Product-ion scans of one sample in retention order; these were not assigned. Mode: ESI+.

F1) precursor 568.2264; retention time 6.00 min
peak_list <- data.frame(Mz = c(105.034, 106.037, 149.059, 150.063, 193.086, 194.091, 341.102, 342.106, 343.107, 385.126),
  RelativeIntensity = c(30, 2, 100, 11, 37, 3, 46, 10, 5, 3))

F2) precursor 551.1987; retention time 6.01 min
peak_list <- data.frame(Mz = c(105.034, 106.038, 149.060, 150.063, 193.085, 194.088, 293.206, 341.101, 342.108, 385.125),
  RelativeIntensity = c(42, 4, 100, 13, 61, 9, 5, 8, 4, 7))

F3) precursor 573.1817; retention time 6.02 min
peak_list <- data.frame(Mz = c(149.060, 194.083, 208.112, 240.122, 261.111, 341.059, 365.134, 537.348, 542.739, 571.438),
  RelativeIntensity = c(70, 52, 40, 44, 77, 58, 100, 49, 44, 51))

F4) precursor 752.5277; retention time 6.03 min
peak_list <- data.frame(Mz = c(106.071, 121.063, 149.096, 165.089, 221.132, 233.190, 294.856, 325.080, 353.221, 735.499),
  RelativeIntensity = c(31, 54, 43, 31, 34, 100, 34, 34, 40, 55))

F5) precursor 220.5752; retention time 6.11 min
peak_list <- data.frame(Mz = c(105.034, 106.038, 160.991, 163.075, 179.002, 197.013, 200.060, 202.017, 209.064, 218.069),
  RelativeIntensity = c(67, 11, 15, 50, 16, 13, 16, 11, 100, 35))

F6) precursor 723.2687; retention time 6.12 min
peak_list <- data.frame(Mz = c(163.073, 362.122, 365.136, 379.169, 381.110, 382.113, 383.110, 384.109, 514.250, 723.258),
  RelativeIntensity = c(2, 2, 2, 3, 100, 21, 12, 2, 2, 2))

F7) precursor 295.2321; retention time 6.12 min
peak_list <- data.frame(Mz = c(147.115, 151.113, 161.130, 175.111, 179.140, 207.139, 249.218, 259.204, 277.216, 278.219),
  RelativeIntensity = c(16, 43, 15, 20, 14, 17, 21, 23, 100, 23))

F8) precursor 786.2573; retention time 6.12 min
peak_list <- data.frame(Mz = c(95.048, 105.031, 163.076, 441.146, 444.096, 445.099, 462.107, 463.108, 615.831, 786.252),
  RelativeIntensity = c(11, 19, 14, 10, 100, 22, 70, 18, 11, 13))

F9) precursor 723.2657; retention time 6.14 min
peak_list <- data.frame(Mz = c(319.071, 351.189, 381.110, 382.111, 383.108, 384.111, 467.164, 539.270, 555.309, 637.340),
  RelativeIntensity = c(2, 2, 100, 29, 11, 3, 2, 2, 2, 2))

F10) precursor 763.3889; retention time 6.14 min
peak_list <- data.frame(Mz = c(160.990, 163.073, 365.136, 366.136, 417.080, 421.230, 422.238, 435.086, 437.085, 761.222),
  RelativeIntensity = c(15, 20, 30, 13, 18, 100, 25, 31, 18, 20))

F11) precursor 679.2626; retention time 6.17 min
peak_list <- data.frame(Mz = c(163.071, 218.164, 319.194, 335.222, 337.103, 337.199, 338.107, 365.135, 366.138, 367.142),
  RelativeIntensity = c(3, 2, 3, 3, 44, 2, 9, 100, 25, 6))

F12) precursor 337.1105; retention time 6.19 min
peak_list <- data.frame(Mz = c(130.058, 133.083, 174.985, 251.140, 313.234, 319.189, 321.241, 333.182, 335.185, 335.220),
  RelativeIntensity = c(62, 62, 59, 62, 65, 62, 62, 65, 78, 100))

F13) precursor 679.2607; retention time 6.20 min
peak_list <- data.frame(Mz = c(320.202, 337.103, 338.103, 365.135, 366.138, 367.143, 399.175, 621.338, 641.418, 677.429),
  RelativeIntensity = c(5, 31, 6, 100, 17, 4, 4, 4, 5, 4))

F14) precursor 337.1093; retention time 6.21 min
peak_list <- data.frame(Mz = c(125.060, 187.065, 234.151, 247.042, 294.143, 319.193, 335.127, 335.166, 335.210, 337.105),
  RelativeIntensity = c(4, 4, 4, 4, 4, 5, 22, 9, 4, 100))

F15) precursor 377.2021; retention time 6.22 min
peak_list <- data.frame(Mz = c(181.914, 183.121, 217.082, 237.157, 245.155, 253.148, 297.239, 298.244, 337.158, 337.203),
  RelativeIntensity = c(8, 10, 8, 8, 9, 10, 100, 20, 10, 10))

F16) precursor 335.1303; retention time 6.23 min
peak_list <- data.frame(Mz = c(105.034, 106.037, 125.093, 149.061, 150.063, 157.054, 295.167, 332.327, 333.176, 333.247),
  RelativeIntensity = c(76, 71, 45, 100, 65, 45, 60, 62, 42, 56))

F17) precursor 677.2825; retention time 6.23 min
peak_list <- data.frame(Mz = c(105.032, 129.065, 337.104, 337.209, 338.108, 363.252, 365.135, 366.137, 485.187, 677.289),
  RelativeIntensity = c(5, 3, 37, 4, 7, 5, 100, 33, 4, 4))

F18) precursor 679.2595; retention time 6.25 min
peak_list <- data.frame(Mz = c(129.074, 275.147, 337.104, 337.207, 338.109, 362.422, 365.135, 366.136, 439.314, 457.341),
  RelativeIntensity = c(4, 5, 43, 5, 5, 4, 100, 20, 10, 5))

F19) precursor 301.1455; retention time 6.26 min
peak_list <- data.frame(Mz = c(93.068, 155.107, 220.145, 245.226, 257.233, 263.233, 265.212, 284.226, 285.239, 297.066),
  RelativeIntensity = c(46, 54, 48, 50, 48, 91, 50, 52, 72, 100))

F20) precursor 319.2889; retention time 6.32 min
peak_list <- data.frame(Mz = c(107.072, 111.116, 113.029, 151.096, 187.084, 214.022, 281.046, 283.037, 299.063, 317.208),
  RelativeIntensity = c(55, 34, 34, 100, 35, 37, 76, 42, 62, 96))

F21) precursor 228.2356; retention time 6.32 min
peak_list <- data.frame(Mz = c(124.966, 127.026, 130.142, 133.101, 142.034, 145.934, 172.007, 177.106, 186.103, 228.233),
  RelativeIntensity = c(4, 5, 4, 6, 4, 6, 5, 13, 7, 100))

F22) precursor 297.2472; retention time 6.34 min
peak_list <- data.frame(Mz = c(95.085, 109.100, 123.117, 127.111, 137.132, 153.127, 155.142, 169.123, 279.232, 280.233),
  RelativeIntensity = c(12, 13, 22, 27, 13, 9, 12, 100, 62, 20))

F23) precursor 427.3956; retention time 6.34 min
peak_list <- data.frame(Mz = c(95.087, 111.082, 200.958, 306.242, 324.177, 324.327, 325.328, 326.333, 329.183, 367.128),
  RelativeIntensity = c(2, 2, 2, 2, 2, 100, 23, 5, 2, 3))

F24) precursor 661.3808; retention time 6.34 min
peak_list <- data.frame(Mz = c(245.095, 245.136, 314.283, 319.220, 345.223, 349.176, 365.137, 366.139, 367.143, 475.279),
  RelativeIntensity = c(11, 14, 12, 15, 17, 16, 100, 29, 18, 11))

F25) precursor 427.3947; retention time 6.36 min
peak_list <- data.frame(Mz = c(95.060, 148.973, 177.114, 243.213, 321.141, 324.227, 324.324, 325.328, 326.329, 412.362),
  RelativeIntensity = c(5, 5, 6, 5, 5, 6, 100, 22, 9, 5))

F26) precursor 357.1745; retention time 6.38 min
peak_list <- data.frame(Mz = c(91.055, 105.033, 106.039, 119.050, 120.056, 163.076, 164.077, 177.092, 209.149, 277.218),
  RelativeIntensity = c(9, 27, 6, 15, 6, 100, 8, 45, 6, 6))

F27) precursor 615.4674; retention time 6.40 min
peak_list <- data.frame(Mz = c(146.092, 292.230, 309.200, 319.223, 320.228, 321.235, 337.100, 379.150, 612.311, 612.452),
  RelativeIntensity = c(4, 3, 4, 100, 18, 5, 6, 15, 4, 5))

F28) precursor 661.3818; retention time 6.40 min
peak_list <- data.frame(Mz = c(184.074, 184.112, 237.222, 266.169, 303.679, 319.222, 363.251, 365.136, 366.139, 367.139),
  RelativeIntensity = c(7, 6, 5, 5, 5, 6, 8, 100, 21, 10))

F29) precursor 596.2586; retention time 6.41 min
peak_list <- data.frame(Mz = c(105.034, 106.039, 149.060, 150.062, 163.075, 193.086, 319.224, 341.103, 369.132, 399.147),
  RelativeIntensity = c(43, 13, 100, 16, 93, 50, 17, 47, 17, 17))

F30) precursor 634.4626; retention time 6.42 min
peak_list <- data.frame(Mz = c(253.150, 292.230, 319.221, 337.106, 338.107, 339.111, 339.162, 617.425, 618.418, 632.424),
  RelativeIntensity = c(14, 19, 19, 100, 34, 24, 14, 50, 28, 18))

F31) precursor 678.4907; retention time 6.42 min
peak_list <- data.frame(Mz = c(133.086, 191.100, 337.103, 338.107, 365.136, 366.140, 367.147, 379.149, 380.155, 661.450),
  RelativeIntensity = c(11, 12, 62, 16, 100, 24, 11, 25, 12, 28))

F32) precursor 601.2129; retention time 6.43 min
peak_list <- data.frame(Mz = c(109.065, 150.062, 161.102, 164.081, 177.108, 308.228, 319.229, 365.136, 496.992, 601.204),
  RelativeIntensity = c(5, 7, 5, 6, 7, 7, 6, 33, 6, 100))

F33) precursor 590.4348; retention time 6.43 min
peak_list <- data.frame(Mz = c(133.086, 177.117, 207.055, 280.148, 365.131, 447.262, 448.266, 529.360, 573.398, 574.408),
  RelativeIntensity = c(19, 27, 23, 19, 24, 23, 29, 22, 100, 35))

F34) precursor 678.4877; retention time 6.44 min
peak_list <- data.frame(Mz = c(177.111, 221.141, 337.104, 338.109, 365.136, 366.139, 367.147, 661.451, 662.462, 678.479),
  RelativeIntensity = c(9, 7, 37, 18, 100, 26, 7, 10, 6, 36))

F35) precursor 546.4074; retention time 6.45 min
peak_list <- data.frame(Mz = c(133.086, 177.110, 211.130, 291.230, 335.258, 337.101, 403.233, 529.372, 530.376, 531.376),
  RelativeIntensity = c(11, 12, 13, 13, 17, 14, 15, 100, 33, 15))

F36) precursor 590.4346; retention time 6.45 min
peak_list <- data.frame(Mz = c(133.086, 177.109, 212.133, 291.228, 502.829, 573.399, 574.397, 575.397, 587.036, 590.429),
  RelativeIntensity = c(15, 12, 15, 15, 10, 51, 23, 9, 10, 100))

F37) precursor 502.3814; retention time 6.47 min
peak_list <- data.frame(Mz = c(221.135, 239.147, 291.226, 359.205, 360.207, 407.334, 408.341, 424.365, 485.345, 486.343),
  RelativeIntensity = c(9, 13, 12, 37, 18, 100, 25, 26, 44, 24))

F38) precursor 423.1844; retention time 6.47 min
peak_list <- data.frame(Mz = c(100.989, 133.089, 180.978, 239.151, 296.145, 301.137, 329.194, 407.337, 420.286, 421.276),
  RelativeIntensity = c(43, 40, 42, 55, 43, 53, 43, 100, 88, 77))

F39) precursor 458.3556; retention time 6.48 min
peak_list <- data.frame(Mz = c(121.063, 122.076, 133.083, 165.093, 291.231, 315.182, 316.182, 441.320, 442.327, 443.334),
  RelativeIntensity = c(11, 11, 13, 22, 21, 100, 19, 39, 11, 13))

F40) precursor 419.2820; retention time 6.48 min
peak_list <- data.frame(Mz = c(105.033, 106.040, 149.034, 151.102, 163.075, 164.078, 239.115, 333.186, 398.148, 419.276),
  RelativeIntensity = c(8, 4, 5, 5, 51, 10, 4, 4, 4, 100))

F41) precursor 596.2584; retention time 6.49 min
peak_list <- data.frame(Mz = c(105.034, 149.060, 163.076, 164.078, 193.086, 221.117, 341.101, 342.107, 369.130, 399.143),
  RelativeIntensity = c(54, 97, 100, 11, 45, 24, 48, 7, 9, 14))

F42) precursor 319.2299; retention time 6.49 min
peak_list <- data.frame(Mz = c(121.098, 157.983, 217.085, 230.888, 243.231, 244.206, 259.169, 283.265, 301.155, 303.184),
  RelativeIntensity = c(69, 76, 76, 93, 72, 72, 100, 72, 90, 76))

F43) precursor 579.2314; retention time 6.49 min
peak_list <- data.frame(Mz = c(105.034, 149.060, 150.063, 163.074, 177.113, 193.085, 221.113, 341.104, 571.898, 576.419),
  RelativeIntensity = c(73, 86, 9, 100, 10, 51, 12, 10, 12, 13))

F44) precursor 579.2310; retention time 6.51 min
peak_list <- data.frame(Mz = c(105.033, 149.060, 150.064, 163.075, 193.085, 221.140, 399.155, 576.293, 576.417, 577.349),
  RelativeIntensity = c(55, 100, 15, 70, 41, 9, 9, 19, 11, 9))

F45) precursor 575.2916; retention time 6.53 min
peak_list <- data.frame(Mz = c(105.032, 142.938, 149.058, 163.075, 193.084, 337.103, 455.335, 471.328, 491.342, 573.407),
  RelativeIntensity = c(100, 49, 63, 83, 56, 38, 54, 35, 43, 39))

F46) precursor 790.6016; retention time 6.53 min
peak_list <- data.frame(Mz = c(305.186, 321.209, 337.201, 355.211, 367.223, 567.306, 773.562, 787.475, 788.545, 788.613),
  RelativeIntensity = c(88, 88, 86, 86, 67, 86, 100, 74, 83, 76))

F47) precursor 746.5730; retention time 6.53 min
peak_list <- data.frame(Mz = c(133.086, 265.148, 283.166, 315.290, 484.386, 519.344, 571.863, 729.538, 730.539, 740.408),
  RelativeIntensity = c(30, 77, 100, 68, 31, 32, 36, 86, 43, 30))

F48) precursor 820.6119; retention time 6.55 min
peak_list <- data.frame(Mz = c(133.085, 257.245, 259.086, 353.221, 354.217, 365.135, 803.567, 804.560, 817.587, 818.589),
  RelativeIntensity = c(68, 38, 35, 46, 35, 53, 100, 79, 47, 63))

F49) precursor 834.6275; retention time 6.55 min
peak_list <- data.frame(Mz = c(175.090, 223.144, 283.188, 357.200, 427.155, 428.154, 490.255, 494.344, 817.590, 818.592),
  RelativeIntensity = c(55, 36, 38, 38, 48, 49, 38, 78, 100, 60))

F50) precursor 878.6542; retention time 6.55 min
peak_list <- data.frame(Mz = c(87.047, 133.087, 157.104, 249.140, 279.167, 359.849, 507.365, 537.360, 842.136, 861.615),
  RelativeIntensity = c(62, 62, 62, 62, 62, 72, 60, 100, 77, 75))

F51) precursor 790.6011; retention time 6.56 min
peak_list <- data.frame(Mz = c(133.084, 309.183, 315.291, 354.221, 365.144, 397.234, 399.880, 441.269, 773.558, 774.568),
  RelativeIntensity = c(48, 33, 31, 34, 27, 31, 27, 45, 100, 93))

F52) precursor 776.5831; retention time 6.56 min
peak_list <- data.frame(Mz = c(133.088, 177.109, 221.134, 265.172, 353.228, 641.297, 759.546, 773.565, 774.569, 776.573),
  RelativeIntensity = c(9, 7, 5, 4, 3, 3, 7, 4, 6, 100))

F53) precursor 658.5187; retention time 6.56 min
peak_list <- data.frame(Mz = c(131.072, 133.085, 177.111, 265.159, 271.261, 561.400, 639.426, 641.480, 655.340, 658.510),
  RelativeIntensity = c(7, 11, 14, 8, 7, 6, 8, 17, 6, 100))

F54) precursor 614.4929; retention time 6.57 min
peak_list <- data.frame(Mz = c(133.086, 177.112, 189.046, 221.141, 225.156, 271.264, 283.155, 415.252, 597.456, 598.463),
  RelativeIntensity = c(16, 19, 13, 17, 13, 16, 18, 17, 100, 41))

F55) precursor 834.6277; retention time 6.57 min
peak_list <- data.frame(Mz = c(101.061, 107.087, 119.056, 327.188, 331.196, 365.141, 382.965, 427.147, 428.158, 817.591),
  RelativeIntensity = c(48, 32, 34, 37, 31, 34, 39, 100, 43, 44))

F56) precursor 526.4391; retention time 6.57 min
peak_list <- data.frame(Mz = c(133.083, 177.113, 221.137, 225.106, 265.164, 271.264, 327.199, 328.199, 509.403, 510.402),
  RelativeIntensity = c(18, 20, 28, 15, 17, 16, 30, 17, 100, 39))

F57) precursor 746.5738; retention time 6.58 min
peak_list <- data.frame(Mz = c(117.090, 133.087, 177.112, 265.158, 271.260, 315.287, 353.217, 729.534, 730.535, 731.547),
  RelativeIntensity = c(23, 34, 60, 21, 22, 20, 20, 100, 54, 22))

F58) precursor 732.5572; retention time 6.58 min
peak_list <- data.frame(Mz = c(117.089, 133.086, 177.114, 221.148, 353.222, 365.136, 397.247, 715.527, 716.532, 729.532),
  RelativeIntensity = c(34, 76, 55, 48, 52, 42, 42, 100, 73, 59))

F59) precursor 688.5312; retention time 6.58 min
peak_list <- data.frame(Mz = c(133.086, 177.120, 221.138, 254.143, 257.246, 503.301, 671.494, 672.500, 685.518, 686.505),
  RelativeIntensity = c(29, 23, 33, 21, 27, 21, 100, 58, 50, 27))

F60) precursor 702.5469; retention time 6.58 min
peak_list <- data.frame(Mz = c(133.085, 163.075, 177.110, 309.193, 315.284, 337.102, 365.136, 685.508, 686.511, 687.520),
  RelativeIntensity = c(28, 22, 19, 21, 20, 20, 58, 100, 27, 19))

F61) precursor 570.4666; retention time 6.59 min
peak_list <- data.frame(Mz = c(133.085, 177.112, 221.137, 222.141, 265.170, 271.266, 371.233, 553.431, 554.433, 570.458),
  RelativeIntensity = c(14, 11, 10, 7, 13, 7, 9, 45, 23, 100))

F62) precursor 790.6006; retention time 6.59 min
peak_list <- data.frame(Mz = c(124.085, 177.115, 265.166, 283.258, 353.216, 441.273, 451.158, 509.418, 773.558, 774.567),
  RelativeIntensity = c(24, 24, 23, 31, 32, 25, 25, 26, 100, 43))

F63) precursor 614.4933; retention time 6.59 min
peak_list <- data.frame(Mz = c(105.074, 133.090, 227.241, 282.211, 327.238, 367.185, 415.249, 503.319, 597.456, 598.457),
  RelativeIntensity = c(19, 27, 18, 13, 13, 14, 31, 13, 100, 17))

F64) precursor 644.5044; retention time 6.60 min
peak_list <- data.frame(Mz = c(133.086, 177.112, 257.246, 265.164, 301.273, 459.279, 561.396, 627.466, 628.466, 641.484),
  RelativeIntensity = c(38, 18, 13, 27, 14, 15, 21, 100, 29, 14))

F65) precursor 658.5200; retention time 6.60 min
peak_list <- data.frame(Mz = c(133.086, 177.110, 233.067, 271.260, 459.278, 460.278, 561.393, 641.480, 642.487, 643.487),
  RelativeIntensity = c(23, 12, 13, 14, 22, 11, 22, 100, 36, 15))

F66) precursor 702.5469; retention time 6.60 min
peak_list <- data.frame(Mz = c(133.084, 177.116, 343.151, 365.135, 503.293, 605.421, 606.431, 685.508, 686.512, 687.515),
  RelativeIntensity = c(30, 26, 30, 59, 33, 100, 64, 97, 65, 25))

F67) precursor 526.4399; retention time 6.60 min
peak_list <- data.frame(Mz = c(133.087, 177.110, 181.194, 183.215, 221.138, 271.262, 327.199, 328.195, 509.404, 510.407),
  RelativeIntensity = c(24, 29, 10, 11, 15, 8, 22, 8, 100, 32))

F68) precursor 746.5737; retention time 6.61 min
peak_list <- data.frame(Mz = c(175.101, 265.164, 283.264, 547.334, 631.446, 649.448, 650.459, 729.533, 730.538, 746.562),
  RelativeIntensity = c(3, 3, 5, 3, 3, 12, 4, 18, 6, 100))

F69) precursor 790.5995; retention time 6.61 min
peak_list <- data.frame(Mz = c(137.099, 177.111, 239.893, 271.255, 470.573, 596.254, 629.937, 773.556, 774.559, 775.581),
  RelativeIntensity = c(26, 32, 25, 32, 27, 29, 27, 100, 58, 26))

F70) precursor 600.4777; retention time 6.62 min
peak_list <- data.frame(Mz = c(133.085, 177.112, 221.139, 257.249, 301.273, 415.253, 583.439, 584.444, 585.444, 597.459),
  RelativeIntensity = c(57, 12, 23, 14, 20, 24, 100, 45, 13, 11))

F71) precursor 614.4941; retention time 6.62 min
peak_list <- data.frame(Mz = c(133.086, 177.112, 265.166, 271.260, 397.244, 415.253, 416.255, 597.457, 598.459, 599.461),
  RelativeIntensity = c(17, 24, 9, 10, 10, 30, 13, 100, 38, 12))

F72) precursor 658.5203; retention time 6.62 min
peak_list <- data.frame(Mz = c(133.086, 177.111, 221.138, 309.190, 365.138, 459.284, 509.382, 641.481, 642.480, 655.410),
  RelativeIntensity = c(49, 15, 23, 19, 16, 14, 15, 100, 46, 15))

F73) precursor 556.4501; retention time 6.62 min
peak_list <- data.frame(Mz = c(133.085, 177.112, 221.137, 257.249, 258.248, 301.274, 371.229, 539.413, 540.419, 541.421),
  RelativeIntensity = c(22, 11, 15, 12, 7, 11, 16, 100, 44, 9))

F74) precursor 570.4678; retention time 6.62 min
peak_list <- data.frame(Mz = c(133.085, 177.110, 221.135, 309.190, 315.286, 353.217, 371.230, 553.430, 554.431, 555.435),
  RelativeIntensity = c(16, 14, 15, 7, 13, 7, 23, 100, 24, 12))

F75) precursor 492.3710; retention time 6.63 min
peak_list <- data.frame(Mz = c(133.087, 327.202, 392.747, 393.246, 395.223, 483.850, 484.350, 484.850, 486.327, 486.830),
  RelativeIntensity = c(20, 18, 38, 16, 25, 100, 71, 21, 38, 32))

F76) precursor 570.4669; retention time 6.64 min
peak_list <- data.frame(Mz = c(133.086, 177.112, 221.139, 265.163, 271.266, 315.291, 371.226, 372.231, 553.430, 554.433),
  RelativeIntensity = c(8, 6, 8, 5, 6, 9, 24, 5, 100, 18))

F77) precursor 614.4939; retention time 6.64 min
peak_list <- data.frame(Mz = c(133.087, 177.112, 221.138, 271.260, 309.191, 315.289, 353.221, 415.252, 597.458, 598.456),
  RelativeIntensity = c(18, 11, 10, 10, 10, 11, 10, 28, 100, 38))

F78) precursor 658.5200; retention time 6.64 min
peak_list <- data.frame(Mz = c(133.086, 177.112, 183.209, 221.140, 265.168, 315.285, 459.282, 641.483, 642.485, 643.495),
  RelativeIntensity = c(22, 28, 9, 17, 11, 16, 10, 100, 33, 16))

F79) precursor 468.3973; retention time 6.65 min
peak_list <- data.frame(Mz = c(133.086, 177.113, 221.138, 257.248, 283.175, 301.272, 451.363, 452.366, 453.372, 461.840),
  RelativeIntensity = c(29, 17, 7, 12, 30, 5, 100, 23, 5, 5))

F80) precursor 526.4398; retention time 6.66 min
peak_list <- data.frame(Mz = c(133.085, 177.113, 221.136, 265.165, 271.260, 315.290, 327.200, 328.201, 509.405, 510.407),
  RelativeIntensity = c(20, 17, 7, 8, 8, 5, 45, 6, 100, 30))

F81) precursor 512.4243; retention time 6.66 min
peak_list <- data.frame(Mz = c(133.085, 177.112, 213.217, 257.247, 265.164, 327.201, 406.257, 451.370, 495.387, 496.389),
  RelativeIntensity = c(21, 22, 18, 15, 16, 42, 9, 9, 100, 31))

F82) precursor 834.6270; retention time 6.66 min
peak_list <- data.frame(Mz = c(133.085, 177.112, 271.266, 309.193, 331.312, 737.497, 738.519, 817.587, 818.595, 819.592),
  RelativeIntensity = c(59, 35, 35, 33, 15, 31, 22, 100, 39, 32))

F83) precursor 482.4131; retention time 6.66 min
peak_list <- data.frame(Mz = c(133.087, 177.112, 221.139, 271.264, 283.175, 284.181, 315.286, 465.378, 466.382, 467.384),
  RelativeIntensity = c(7, 5, 3, 4, 39, 7, 5, 100, 15, 7))

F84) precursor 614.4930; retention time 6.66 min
peak_list <- data.frame(Mz = c(117.090, 133.087, 177.113, 221.137, 222.150, 337.103, 338.110, 415.253, 597.455, 598.461),
  RelativeIntensity = c(10, 26, 15, 16, 10, 10, 10, 40, 100, 34))

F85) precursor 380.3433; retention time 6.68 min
peak_list <- data.frame(Mz = c(133.085, 151.099, 177.112, 195.122, 196.129, 257.247, 363.310, 364.313, 365.321, 378.328),
  RelativeIntensity = c(29, 6, 15, 63, 20, 6, 100, 36, 7, 6))

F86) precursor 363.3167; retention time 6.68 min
peak_list <- data.frame(Mz = c(105.030, 107.068, 111.116, 133.085, 151.092, 163.076, 164.081, 177.112, 195.124, 282.104),
  RelativeIntensity = c(25, 20, 19, 100, 23, 79, 30, 41, 40, 19))

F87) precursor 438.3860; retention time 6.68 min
peak_list <- data.frame(Mz = c(133.086, 177.113, 221.135, 227.231, 239.148, 240.152, 271.259, 421.353, 422.352, 423.361),
  RelativeIntensity = c(25, 16, 5, 4, 48, 7, 4, 100, 21, 5))

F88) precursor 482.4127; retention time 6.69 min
peak_list <- data.frame(Mz = c(133.086, 177.112, 183.210, 265.164, 283.174, 284.178, 315.290, 465.377, 466.380, 467.392),
  RelativeIntensity = c(16, 15, 6, 5, 53, 7, 4, 100, 22, 4))

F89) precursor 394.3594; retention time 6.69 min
peak_list <- data.frame(Mz = c(107.072, 127.145, 133.084, 146.094, 177.111, 195.122, 196.126, 206.992, 377.326, 378.331),
  RelativeIntensity = c(4, 6, 15, 5, 18, 100, 9, 4, 77, 22))

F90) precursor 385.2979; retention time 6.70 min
peak_list <- data.frame(Mz = c(124.076, 145.015, 148.057, 159.104, 190.123, 228.135, 272.171, 274.166, 366.302, 369.127),
  RelativeIntensity = c(68, 100, 64, 64, 59, 57, 59, 59, 86, 75))

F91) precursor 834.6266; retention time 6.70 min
peak_list <- data.frame(Mz = c(133.083, 177.117, 221.140, 227.244, 371.215, 469.285, 752.511, 817.588, 818.594, 819.593),
  RelativeIntensity = c(74, 46, 48, 33, 43, 37, 33, 100, 73, 45))

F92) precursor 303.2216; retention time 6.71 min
peak_list <- data.frame(Mz = c(89.024, 117.021, 133.103, 145.086, 146.090, 147.091, 148.122, 159.140, 201.150, 269.214),
  RelativeIntensity = c(4, 7, 4, 100, 19, 6, 4, 7, 14, 4))

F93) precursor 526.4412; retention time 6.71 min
peak_list <- data.frame(Mz = c(133.085, 177.111, 221.141, 283.173, 315.289, 327.201, 328.204, 509.404, 510.405, 511.412),
  RelativeIntensity = c(25, 11, 12, 7, 8, 44, 10, 100, 34, 15))

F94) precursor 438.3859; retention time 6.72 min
peak_list <- data.frame(Mz = c(133.086, 151.090, 177.111, 195.124, 239.149, 240.152, 315.286, 421.351, 422.354, 438.382),
  RelativeIntensity = c(25, 7, 14, 6, 93, 9, 7, 100, 31, 8))

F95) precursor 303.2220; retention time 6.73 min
peak_list <- data.frame(Mz = c(89.024, 117.018, 127.077, 145.086, 146.088, 159.136, 173.081, 191.092, 201.147, 247.153),
  RelativeIntensity = c(11, 4, 4, 100, 11, 5, 5, 4, 18, 4))

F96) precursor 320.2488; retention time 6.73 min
peak_list <- data.frame(Mz = c(145.085, 146.091, 173.080, 201.148, 202.154, 203.160, 219.156, 303.216, 318.203, 318.707),
  RelativeIntensity = c(100, 18, 7, 55, 11, 2, 4, 5, 12, 6))

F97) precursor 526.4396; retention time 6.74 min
peak_list <- data.frame(Mz = c(133.086, 177.112, 183.211, 221.138, 271.261, 327.201, 328.209, 509.403, 510.407, 511.411),
  RelativeIntensity = c(19, 9, 5, 9, 6, 51, 11, 100, 31, 6))

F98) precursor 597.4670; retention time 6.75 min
peak_list <- data.frame(Mz = c(127.116, 133.086, 177.112, 183.210, 221.137, 265.163, 271.264, 315.292, 327.197, 415.253),
  RelativeIntensity = c(16, 61, 45, 15, 38, 30, 39, 38, 19, 100))

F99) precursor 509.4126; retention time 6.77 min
peak_list <- data.frame(Mz = c(133.086, 177.111, 183.208, 221.137, 227.240, 239.149, 283.170, 327.201, 328.203, 509.405),
  RelativeIntensity = c(96, 72, 15, 36, 19, 20, 21, 100, 19, 59))

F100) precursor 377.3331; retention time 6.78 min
peak_list <- data.frame(Mz = c(133.086, 134.087, 156.092, 177.110, 195.069, 195.123, 196.126, 197.127, 217.137, 353.166),
  RelativeIntensity = c(26, 8, 5, 7, 6, 100, 13, 7, 7, 6))

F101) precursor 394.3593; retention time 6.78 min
peak_list <- data.frame(Mz = c(107.070, 133.086, 151.097, 177.111, 183.210, 195.122, 196.127, 377.325, 378.329, 379.333),
  RelativeIntensity = c(2, 14, 2, 9, 3, 100, 6, 40, 10, 3))

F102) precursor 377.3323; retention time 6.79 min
peak_list <- data.frame(Mz = c(107.070, 121.100, 124.114, 127.149, 133.086, 134.084, 177.109, 183.216, 195.123, 196.126),
  RelativeIntensity = c(7, 4, 4, 8, 19, 7, 11, 4, 100, 6))

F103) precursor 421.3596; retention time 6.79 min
peak_list <- data.frame(Mz = c(133.086, 151.100, 177.111, 195.120, 221.140, 239.148, 240.149, 271.267, 315.280, 419.273),
  RelativeIntensity = c(42, 5, 17, 17, 7, 100, 13, 9, 10, 6))

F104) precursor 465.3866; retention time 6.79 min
peak_list <- data.frame(Mz = c(133.086, 177.111, 183.208, 195.120, 196.126, 227.240, 239.151, 283.174, 284.182, 285.184),
  RelativeIntensity = c(52, 24, 13, 9, 9, 7, 14, 100, 7, 7))

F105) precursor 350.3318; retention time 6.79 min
peak_list <- data.frame(Mz = c(89.057, 113.133, 127.148, 133.087, 151.096, 152.099, 183.209, 271.267, 333.299, 334.301),
  RelativeIntensity = c(5, 4, 5, 19, 100, 16, 7, 4, 42, 13))

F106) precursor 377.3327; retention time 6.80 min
peak_list <- data.frame(Mz = c(133.086, 134.089, 151.097, 177.109, 183.210, 195.123, 196.129, 197.125, 335.323, 375.297),
  RelativeIntensity = c(24, 3, 5, 14, 4, 100, 7, 5, 3, 7))

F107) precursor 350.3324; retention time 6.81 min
peak_list <- data.frame(Mz = c(107.071, 113.132, 128.151, 133.086, 151.096, 152.100, 183.212, 333.302, 334.305, 335.301),
  RelativeIntensity = c(4, 4, 4, 11, 100, 6, 9, 32, 13, 7))

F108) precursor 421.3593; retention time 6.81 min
peak_list <- data.frame(Mz = c(133.087, 134.087, 151.095, 177.113, 185.078, 221.137, 239.149, 240.152, 269.140, 333.303),
  RelativeIntensity = c(69, 22, 33, 18, 11, 11, 100, 17, 14, 12))

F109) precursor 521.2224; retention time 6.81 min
peak_list <- data.frame(Mz = c(147.047, 255.225, 321.171, 322.171, 323.181, 443.338, 499.517, 518.300, 519.318, 519.366),
  RelativeIntensity = c(39, 22, 100, 23, 33, 23, 21, 23, 23, 24))

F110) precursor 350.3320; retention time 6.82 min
peak_list <- data.frame(Mz = c(113.137, 127.145, 133.086, 141.165, 151.096, 152.101, 230.148, 271.260, 333.300, 334.303),
  RelativeIntensity = c(3, 3, 15, 3, 100, 3, 3, 3, 19, 4))

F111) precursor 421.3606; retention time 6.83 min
peak_list <- data.frame(Mz = c(133.086, 140.008, 177.112, 183.211, 195.124, 221.143, 239.149, 315.291, 329.154, 353.174),
  RelativeIntensity = c(52, 8, 21, 11, 16, 8, 100, 8, 11, 12))

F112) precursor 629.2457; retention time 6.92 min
peak_list <- data.frame(Mz = c(149.072, 159.077, 163.074, 177.108, 249.196, 312.256, 349.677, 377.261, 427.757, 551.202),
  RelativeIntensity = c(68, 76, 87, 63, 71, 76, 71, 100, 90, 66))

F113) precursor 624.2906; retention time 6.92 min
peak_list <- data.frame(Mz = c(105.034, 163.075, 164.082, 221.113, 261.107, 337.103, 369.129, 427.359, 435.319, 605.408),
  RelativeIntensity = c(34, 100, 12, 13, 18, 51, 23, 18, 15, 13))

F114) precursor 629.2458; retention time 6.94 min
peak_list <- data.frame(Mz = c(163.071, 187.113, 219.078, 252.051, 304.032, 333.229, 355.288, 428.357, 626.334, 629.237),
  RelativeIntensity = c(9, 5, 5, 5, 6, 5, 6, 10, 5, 100))

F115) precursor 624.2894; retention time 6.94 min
peak_list <- data.frame(Mz = c(105.033, 106.034, 163.075, 164.078, 165.080, 221.116, 337.107, 427.354, 445.367, 621.445),
  RelativeIntensity = c(28, 8, 100, 16, 7, 16, 12, 10, 14, 16))

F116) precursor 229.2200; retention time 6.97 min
peak_list <- data.frame(Mz = c(103.077, 109.101, 111.116, 117.089, 125.094, 131.105, 145.118, 163.938, 191.181, 229.216),
  RelativeIntensity = c(29, 9, 8, 19, 7, 18, 10, 14, 8, 100))

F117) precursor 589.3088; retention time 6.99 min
peak_list <- data.frame(Mz = c(142.940, 239.091, 265.100, 282.128, 380.807, 469.349, 546.357, 551.362, 569.368, 589.301),
  RelativeIntensity = c(16, 7, 6, 11, 10, 12, 13, 9, 8, 100))

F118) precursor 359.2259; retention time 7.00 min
peak_list <- data.frame(Mz = c(95.052, 95.903, 105.034, 163.076, 164.078, 199.138, 221.120, 297.244, 356.281, 357.287),
  RelativeIntensity = c(3, 3, 25, 100, 13, 3, 3, 3, 5, 6))

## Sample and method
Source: Homo sapiens
Instrument: maXis
Material: skin swab
Title: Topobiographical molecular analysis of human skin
